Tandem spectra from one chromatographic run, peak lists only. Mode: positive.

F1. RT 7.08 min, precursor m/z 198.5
179.9;100, 180.7;68, 138.5;65, 122.9;59, 162.7;57, 184.5;47, 152.7;41, 127.8;41, 141.1;40, 84.5;39, 85.7;34, 142.5;27, 112.6;19, 161.8;15, 166.5;15, 159.2;14, 170.1;14, 154.7;11, 106.9;7

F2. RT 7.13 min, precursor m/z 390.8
148.9;100, 278.6;73, 166.7;53, 260.4;21

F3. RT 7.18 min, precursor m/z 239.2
162.9;100, 237.0;18, 239.1;16, 221.7;9, 220.7;9, 194.2;7, 228.6;6, 180.8;6, 224.2;5

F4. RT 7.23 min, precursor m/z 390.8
148.9;100, 278.6;62, 166.6;50, 260.4;13, 259.7;4

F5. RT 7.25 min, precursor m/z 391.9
148.9;100, 278.6;85, 166.6;56, 260.4;33, 279.6;5

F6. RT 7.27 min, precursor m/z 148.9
134.4;100, 116.5;69, 148.8;44, 138.4;33, 130.0;26, 106.8;16, 120.8;11, 72.6;8, 110.8;7, 115.7;5, 146.8;5

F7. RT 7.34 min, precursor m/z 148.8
116.6;100, 134.4;74, 148.9;52, 115.7;16, 120.9;12, 132.8;11, 129.8;8, 136.4;5, 130.7;5, 138.4;5

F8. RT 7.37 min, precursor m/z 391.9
148.9;100, 278.6;85, 166.7;54, 260.4;31

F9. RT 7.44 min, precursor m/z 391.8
278.6;100, 148.9;93, 166.7;47, 260.5;16, 259.8;6

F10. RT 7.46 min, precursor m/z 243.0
243.0;100, 224.8;23, 214.6;15, 157.5;10, 159.1;9, 215.7;6, 232.2;6, 206.7;5, 209.9;4, 165.9;3

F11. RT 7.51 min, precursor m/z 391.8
148.9;100, 278.6;87, 166.7;63, 260.3;33

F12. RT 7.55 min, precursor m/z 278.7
203.9;100, 166.5;93, 148.8;91, 204.6;42, 278.9;31, 222.8;26, 200.8;20, 205.4;19, 160.8;16, 260.8;9, 233.9;7

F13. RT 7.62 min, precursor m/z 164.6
150.5;100, 133.2;95, 149.6;87, 119.5;40, 146.6;30, 164.7;28, 148.7;27, 131.7;25, 117.6;23, 107.8;21, 76.6;21, 106.0;17, 135.8;13, 92.5;8, 88.7;6, 89.4;5, 120.8;4

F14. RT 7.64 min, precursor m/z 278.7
204.5;100, 166.2;25, 149.0;25, 113.9;12, 242.4;6

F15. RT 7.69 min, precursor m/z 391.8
148.9;100, 278.6;70, 166.7;57, 260.4;35, 112.5;5

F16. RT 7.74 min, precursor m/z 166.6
148.8;100, 152.5;80, 119.7;49, 147.8;28, 121.0;27, 166.9;26, 74.6;23, 134.4;21, 104.9;15, 149.9;12, 68.8;12, 139.1;8, 130.7;8, 122.5;6, 133.4;5

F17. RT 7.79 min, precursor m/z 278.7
204.4;100, 166.7;25, 264.1;14, 260.7;14, 148.9;13, 250.2;10, 170.4;9, 208.1;7, 130.2;7, 174.7;5, 203.0;5, 246.2;4, 259.4;4

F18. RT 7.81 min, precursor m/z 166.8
152.4;100, 148.8;48, 147.5;36, 134.5;19, 120.4;16, 106.8;14, 139.1;12, 110.6;11, 74.9;9, 166.6;8, 151.6;8, 149.9;6

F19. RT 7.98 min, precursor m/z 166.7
148.7;100, 152.4;78, 134.6;57, 119.8;48, 104.8;28, 123.0;17, 132.8;8, 70.4;7, 108.4;7, 106.8;7, 166.7;6, 150.9;6

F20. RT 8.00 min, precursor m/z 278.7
204.5;100, 148.8;49, 246.6;21, 278.7;18, 166.7;16, 165.6;9, 236.6;9, 203.1;7

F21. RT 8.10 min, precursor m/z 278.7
204.5;100, 148.9;57, 261.0;47, 278.8;36, 166.5;23, 147.3;12, 206.6;12, 242.5;10, 216.7;9, 250.5;8, 246.8;6, 232.0;5, 233.6;4

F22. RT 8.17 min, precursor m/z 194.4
179.5;100, 161.4;74, 176.6;47, 132.6;36, 149.0;15, 149.8;14, 158.9;13, 100.0;10, 178.8;9, 194.5;8, 180.5;8, 162.4;5

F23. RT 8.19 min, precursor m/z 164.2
149.5;100, 131.6;49, 133.6;49, 132.8;29, 150.7;24, 136.7;14, 146.7;11, 118.9;10, 90.0;9, 117.3;7, 119.9;5

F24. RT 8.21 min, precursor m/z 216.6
198.6;100, 216.8;27, 126.9;16, 142.5;16, 170.8;12, 103.0;9, 187.7;8, 146.9;8, 184.8;5, 127.8;4

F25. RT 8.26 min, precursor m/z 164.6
149.6;100, 164.8;87, 150.5;69, 132.5;61, 133.5;58, 131.5;53, 102.7;53, 120.6;32, 117.7;25, 105.8;19, 146.6;19, 152.2;14, 89.6;11, 106.8;9, 128.5;8, 107.9;8, 125.5;7, 92.1;6, 145.5;6

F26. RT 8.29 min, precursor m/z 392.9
148.9;100, 279.7;97, 149.9;55, 278.7;45, 166.6;33, 167.8;23, 261.5;21, 260.4;9, 280.8;7, 168.6;7, 306.6;4, 259.2;4, 346.1;4

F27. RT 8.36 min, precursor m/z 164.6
149.4;100, 133.2;92, 150.5;73, 164.7;57, 82.6;37, 132.2;29, 130.5;29, 105.0;25, 119.2;17, 131.2;15, 138.5;12, 117.6;6

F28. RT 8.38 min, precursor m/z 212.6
194.8;100, 149.8;45, 124.7;19, 183.9;15, 166.9;15, 91.0;14, 110.6;13, 128.7;12, 172.5;11, 176.3;10, 213.0;10, 198.1;9, 151.0;6, 168.0;5, 134.9;5, 195.6;5, 148.2;4

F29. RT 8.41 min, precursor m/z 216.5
198.6;100, 216.9;40, 159.8;25, 187.6;24, 197.6;17, 120.7;14, 201.0;11, 131.4;10, 127.5;7

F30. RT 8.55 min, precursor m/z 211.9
194.6;100, 184.4;52, 212.2;41, 192.7;31, 149.0;26, 149.8;25, 166.7;23, 182.9;19, 131.5;13, 84.9;11, 167.8;8, 164.4;8, 137.3;8, 127.8;7, 150.9;5

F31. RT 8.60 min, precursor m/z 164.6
149.7;100, 150.6;95, 133.6;86, 104.8;63, 131.6;57, 132.5;54, 146.4;31, 108.5;19, 117.4;15, 136.7;12, 134.8;9, 120.1;8, 140.4;7

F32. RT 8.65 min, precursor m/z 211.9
194.6;100, 148.9;78, 166.6;74, 193.4;60, 108.9;55, 182.8;50, 149.8;27, 183.9;26, 211.9;21, 170.8;17, 174.6;16, 179.7;15, 167.7;13, 100.4;13, 164.5;9, 155.5;9, 118.9;5

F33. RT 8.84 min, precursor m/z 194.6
179.5;100, 162.6;29, 161.7;28, 176.6;26, 88.7;22, 180.8;21, 150.8;20, 144.7;20, 190.6;15, 166.6;12, 149.8;8, 70.0;5, 124.8;5, 134.8;4

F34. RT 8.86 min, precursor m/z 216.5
198.7;100, 185.9;29, 109.8;16, 151.8;16, 180.7;14, 166.4;13, 159.4;11, 188.7;10, 155.1;10, 183.6;8, 172.9;8, 201.5;6, 199.7;5

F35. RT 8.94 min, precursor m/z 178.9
164.5;100, 150.5;39, 136.6;38, 132.6;34, 178.8;30, 104.7;28, 141.9;21, 146.6;20, 161.2;12, 88.6;10, 148.7;9, 145.6;8, 153.5;6

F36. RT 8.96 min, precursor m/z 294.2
275.8;100, 266.9;14, 279.4;11, 182.7;7, 294.0;6

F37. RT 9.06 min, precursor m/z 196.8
196.8;100, 163.6;90, 164.6;62, 178.6;49, 181.3;44, 112.7;41, 168.8;34, 150.9;28, 160.7;19, 136.8;12, 179.9;10, 140.2;9, 182.4;9, 84.5;6, 56.6;6, 99.7;5, 122.9;4

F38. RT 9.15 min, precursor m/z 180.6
148.7;100, 122.8;51, 162.8;51, 180.7;46, 106.6;25, 87.0;21, 166.4;18, 104.8;16, 151.3;16, 137.0;15, 168.7;14, 110.8;12, 147.9;12, 152.6;10, 81.0;8, 96.5;7, 40.4;6, 163.7;5, 145.0;4

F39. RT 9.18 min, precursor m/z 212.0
166.7;100, 194.8;96, 167.9;56, 183.9;42, 194.1;38, 176.4;30, 192.8;30, 149.0;21, 69.6;20, 153.8;20, 149.8;17, 155.9;15, 179.4;14, 125.8;14, 169.5;8

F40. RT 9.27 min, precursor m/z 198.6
180.7;100, 198.9;23, 166.1;22, 170.0;19, 179.7;18, 162.8;14, 85.8;12, 169.3;11, 94.0;10, 128.7;8, 184.6;8, 94.9;8, 183.6;6, 131.5;5

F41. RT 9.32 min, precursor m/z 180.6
162.6;100, 122.6;69, 148.4;53, 104.8;19, 166.6;17, 135.9;14, 137.6;9, 163.8;8, 146.8;8, 149.0;6, 161.6;5, 120.8;5

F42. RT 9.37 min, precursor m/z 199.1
180.7;100, 166.5;78, 184.2;44, 138.8;27, 66.6;22, 162.8;20, 120.7;12, 185.7;11, 198.7;9, 100.8;8, 134.8;7, 123.0;6, 80.8;6, 128.8;6, 140.6;5, 114.0;4

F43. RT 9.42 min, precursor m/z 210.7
148.8;100, 166.7;76, 210.8;74, 192.5;50, 193.8;26, 196.7;17, 140.7;15, 203.8;13, 174.9;10, 83.8;7, 195.0;6, 182.9;5, 112.8;5, 70.1;5

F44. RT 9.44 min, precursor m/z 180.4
162.6;100, 166.5;32, 105.0;29, 122.7;22, 120.6;12, 138.9;8, 161.3;8, 133.6;7, 87.9;7, 96.6;5, 153.0;5, 148.7;5, 137.7;4, 165.4;4

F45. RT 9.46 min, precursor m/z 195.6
163.5;100, 180.3;97, 162.6;91, 176.8;89, 132.6;58, 181.5;40, 166.6;31, 179.6;19, 160.4;18, 167.3;18, 150.5;13, 111.1;11, 122.7;11, 120.9;10, 178.7;8, 158.0;7

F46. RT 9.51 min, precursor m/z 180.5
162.8;100, 148.6;55, 166.6;35, 122.6;27, 137.2;14, 137.8;13, 75.5;11, 152.6;11

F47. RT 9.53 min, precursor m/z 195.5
176.8;100, 163.6;47, 180.7;43, 166.8;42, 162.8;41, 181.6;22, 132.6;20, 88.5;15, 146.9;15, 158.9;14, 129.3;14, 179.5;13, 177.7;12, 98.7;11, 152.7;11, 121.2;10, 90.6;8, 134.0;7, 170.7;6, 149.2;6, 106.8;5

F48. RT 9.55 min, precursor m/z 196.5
163.6;100, 181.3;75, 168.9;17, 177.6;10, 173.3;9, 154.8;9, 113.0;9, 178.6;7, 196.6;6, 123.3;6, 83.9;5, 167.0;4, 180.2;4

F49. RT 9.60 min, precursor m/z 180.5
162.7;100, 104.8;39, 122.7;29, 137.5;28, 148.6;23, 170.1;20, 152.6;20, 147.6;11, 166.5;9, 144.9;8, 165.6;7, 164.0;6, 132.6;5, 138.6;5, 120.9;5

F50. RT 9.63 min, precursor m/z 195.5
181.4;100, 162.8;99, 176.8;90, 180.6;88, 163.7;73, 166.9;28, 178.9;26, 195.7;23, 88.4;19, 106.7;16, 109.9;15, 137.0;14, 148.6;12, 175.9;10

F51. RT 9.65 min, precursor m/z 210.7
148.8;100, 182.9;49, 166.7;38, 210.9;36, 192.6;35, 195.2;19, 191.8;14, 152.9;13, 177.4;10, 178.7;8, 199.5;6, 96.8;5, 81.8;5, 164.9;5, 194.1;5

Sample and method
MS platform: LCQ Advantage
Sample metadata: treatment: taurolithocholic acid (TLCA); run type: medium control
Data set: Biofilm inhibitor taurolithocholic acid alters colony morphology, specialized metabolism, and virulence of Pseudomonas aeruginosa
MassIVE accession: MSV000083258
